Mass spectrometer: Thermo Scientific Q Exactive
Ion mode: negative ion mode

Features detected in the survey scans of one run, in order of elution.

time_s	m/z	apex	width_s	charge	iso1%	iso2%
80	187.061	2.7e5	10	-	-	-
80	216.033	1.6e5	11	-	-	-
80	115.004	1.6e5	10	-	-	-
80	158.989	1.2e5	13	-	-	-
80	172.040	1.1e5	18	-	-	-
80	816.575	9.0e4	16	-	-	-
80	77.015	8.5e4	17	-	-	-
80	178.051	8.3e4	13	-	-	-
80	123.009	6.5e4	6	-	-	-
80	192.066	6.1e4	5	-	-	-
80	239.013	5.9e4	9	-	-	-
80	88.997	5.3e4	6	-	-	-
80	345.015	1.5e5	8	-	-	-
80	172.098	9.3e4	10	-	-	-
80	142.917	9.0e4	5	-	-	-
80	90.019	8.5e4	12	-	-	-
80	118.030	7.9e4	16	-	-	-
80	192.049	7.0e4	11	-	-	-
80	180.030	6.9e4	9	-	-	-
81	135.971	1.4e5	11	-	-	-
81	131.035	1.3e5	20	-	-	-
81	116.935	9.7e4	13	-	-	-
81	139.040	7.0e4	16	-	-	-
81	108.022	6.5e4	15	-	-	-
81	125.024	5.3e4	6	-	-	-
82	183.004	1.3e5	14	-	-	-
82	205.071	1.0e5	13	-	-	-
82	182.009	8.6e4	9	-	-	-
82	158.090	4.1e4	18	-	-	-
82	514.283	8.0e4	10	-	-	-
82	864.575	7.4e4	16	-	-	-
83	156.001	8.6e4	23	-	-	-
83	866.590	5.8e4	4	-	-	-
83	868.606	5.2e4	8	-	-	-
83	217.105	5.0e4	6	-	-	-
83	121.944	1.2e5	9	-	-	-
83	138.860	1.1e5	16	-	-	-
84	143.868	1.8e5	2	-	-	-
84	268.801	1.1e5	13	-	-	-
84	266.804	9.6e4	5	-	-	-
84	136.017	8.0e4	53	-	-	-
84	232.975	7.2e4	9	-	-	-
84	145.864	6.1e4	3	-	-	-
85	189.861	3.5e5	5	-	-	-
85	191.859	2.7e5	3	-	-	-
85	156.866	2.6e5	6	-	-	-
85	203.799	2.1e5	7	-	-	-
85	191.857	1.1e5	4	-	-	-
85	221.852	1.1e5	10	-	-	-
85	219.855	9.1e4	9	-	-	-
85	145.865	8.0e4	3	-	-	-
85	178.978	5.3e4	16	-	-	-
85	151.874	1.8e5	6	-	-	-
85	173.842	1.3e5	5	-	-	-
85	175.839	1.1e5	5	-	-	-
86	270.798	7.1e4	12	-	-	-
86	140.994	5.8e4	4	-	-	-
86	158.863	4.8e4	5	-	-	-
86	177.845	4.6e4	8	-	-	-
86	88.040	4.5e4	24	-	-	-
86	127.874	4.0e4	17	-	-	-
86	192.958	3.3e5	19	-	-	-
86	157.863	3.2e5	7	-	-	-
86	171.831	2.1e5	9	-	-	-
86	186.925	1.5e5	5	-	-	-
86	150.887	1.3e5	16	-	-	-
86	427.169	9.4e4	8	-	-	-
86	319.176	5.4e4	6	-	-	-
86	160.777	4.8e4	19	-	-	-
86	278.995	4.8e4	5	-	-	-
86	319.140	4.6e4	7	-	-	-
87	126.905	2.4e5	4	-	-	-
87	330.919	1.6e5	15	-	-	-
87	173.829	1.5e5	15	-	-	-
87	541.073	1.5e5	7	-	-	-
87	214.988	1.1e5	10	-	-	-
87	333.091	9.4e4	11	-	-	-
87	226.996	7.5e4	5	-	-	-
87	469.220	6.9e4	4	-	-	-
87	319.055	6.0e4	8	-	-	-
87	170.829	5.8e4	7	-	-	-
87	162.772	4.7e4	19	-	-	-
87	201.040	4.2e4	5	-	-	-
87	229.072	3.8e4	7	-	-	-
87	543.070	1.6e5	7	-	-	-
87	152.884	1.3e5	16	-	-	-
87	138.890	1.3e5	6	-	-	-
87	166.833	1.2e5	20	-	-	-
87	227.023	1.2e5	10	-	-	-
87	194.956	1.2e5	18	-	-	-
87	177.860	6.3e4	8	-	-	-
87	178.859	5.7e4	12	-	-	-
87	154.965	4.5e4	2	-	-	-
87	141.092	4.4e4	13	-	-	-
88	130.996	3.2e5	12	-	-	-
88	158.847	3.1e5	16	-	-	-
88	447.044	2.7e5	9	1	16	65
88	152.936	1.4e5	13	-	-	-
88	154.934	9.4e4	15	-	-	-
88	180.859	8.2e4	12	-	-	-
88	208.934	7.8e4	15	-	-	-
88	173.004	7.0e4	10	-	-	-
88	179.955	6.5e4	5	-	-	-
88	208.845	6.0e4	9	-	-	-
88	97.965	5.7e4	5	-	-	-
88	261.098	5.1e4	8	-	-	-
88	162.906	5.1e4	12	-	-	-
89	130.957	1.1e5	8	-	-	-
89	276.978	7.5e4	10	-	-	-
89	227.997	6.9e4	13	-	-	-
89	210.931	6.1e4	19	-	-	-
89	82.954	5.3e4	15	-	-	-
89	174.861	5.1e4	9	-	-	-
89	122.061	4.5e4	14	-	-	-
89	356.915	3.9e4	10	-	-	-
89	181.087	3.7e4	7	-	-	-
89	96.960	1.2e5	15	-	-	-
89	169.017	7.1e4	15	-	-	-
89	240.063	4.1e4	8	-	-	-
90	188.035	1.1e5	25	-	-	-
90	134.845	1.0e5	9	-	-	-
90	331.919	4.7e4	14	-	-	-
90	866.590	3.8e4	6	-	-	-
90	317.058	3.8e4	6	-	-	-
90	252.941	2.2e5	20	-	-	-
90	816.531	8.2e4	15	1	49	-
90	248.973	7.3e4	19	-	-	-
90	407.170	6.0e4	14	-	-	-
90	105.960	4.5e4	36	-	-	-
90	126.936	4.5e4	12	-	-	-
91	168.914	1.1e5	18	-	-	-
91	194.906	9.4e4	17	-	-	-
91	139.023	5.8e4	11	-	-	-
91	329.922	4.7e4	17	-	-	-
91	180.030	4.1e4	9	-	-	-
91	312.908	4.0e4	16	-	-	-
91	134.884	4.0e4	11	-	-	-
91	139.076	3.7e4	4	-	-	-
91	140.072	3.1e4	14	-	-	-
91	141.071	3.2e5	5	-	-	-
91	132.886	2.1e5	17	-	-	-
91	197.897	1.2e5	5	-	-	-
91	176.981	1.2e5	18	-	-	-
91	210.842	7.1e4	12	-	-	-
91	251.945	6.2e4	17	-	-	-
91	250.027	4.3e4	10	-	-	-
91	232.975	3.4e4	11	-	-	-
91	195.139	3.2e4	18	-	-	-
91	248.149	3.1e4	11	-	-	-
92	146.867	2.0e5	17	-	-	-
92	200.951	4.2e4	18	-	-	-
92	182.046	4.0e4	11	-	-	-
92	193.108	3.6e4	18	-	-	-
92	250.145	3.4e4	25	-	-	-
93	197.958	1.5e5	20	-	-	-
93	332.916	8.5e4	15	-	-	-
93	170.911	8.3e4	18	-	-	-
93	258.921	7.5e4	14	-	-	-
93	227.129	3.0e4	5	-	-	-
93	144.870	2.1e5	17	-	-	-
93	140.994	7.0e4	6	-	-	-
93	154.881	4.3e4	12	-	-	-
93	211.929	3.3e4	11	-	-	-
94	254.938	9.7e4	18	-	-	-
94	170.082	3.1e4	15	-	-	-
94	168.066	1.2e5	19	-	-	-
94	129.893	8.6e4	15	-	-	-
94	148.864	6.9e4	16	-	-	-
94	276.931	5.6e4	14	-	-	-
94	99.020	3.5e4	24	-	-	-
96	406.167	2.2e5	14	-	-	-
96	197.898	5.1e4	3	-	-	-
96	195.900	4.3e4	3	-	-	-
96	247.898	3.4e4	5	-	-	-
97	253.941	4.0e4	13	-	-	-
98	199.954	7.1e4	17	-	-	-
98	234.931	4.9e4	18	-	-	-
99	129.092	6.8e4	54	-	-	-
99	212.970	4.6e4	17	-	-	-
101	129.005	6.1e4	27	-	-	-
101	110.899	4.2e4	24	-	-	-
102	121.073	3.3e4	9	-	-	-
102	231.077	7.8e4	25	-	-	-
102	77.015	3.9e4	12	-	-	-
105	82.030	8.2e4	47	-	-	-
109	271.835	3.4e4	15	-	-	-
110	259.816	2.7e5	8	-	-	-
110	219.845	1.2e5	9	-	-	-
110	221.842	8.6e4	8	-	-	-
110	89.970	5.1e4	12	-	-	-
110	253.827	4.1e4	10	-	-	-
110	258.819	4.1e4	10	-	-	-
110	261.813	3.1e4	11	-	-	-
110	301.826	3.1e4	8	-	-	-
110	263.852	3.0e4	9	-	-	-
110	85.974	3.0e4	21	-	-	-
110	299.829	2.9e4	12	-	-	-
110	519.347	4.8e4	11	1	37	-
110	256.822	4.5e4	9	-	-	-
110	187.107	3.9e4	15	-	-	-
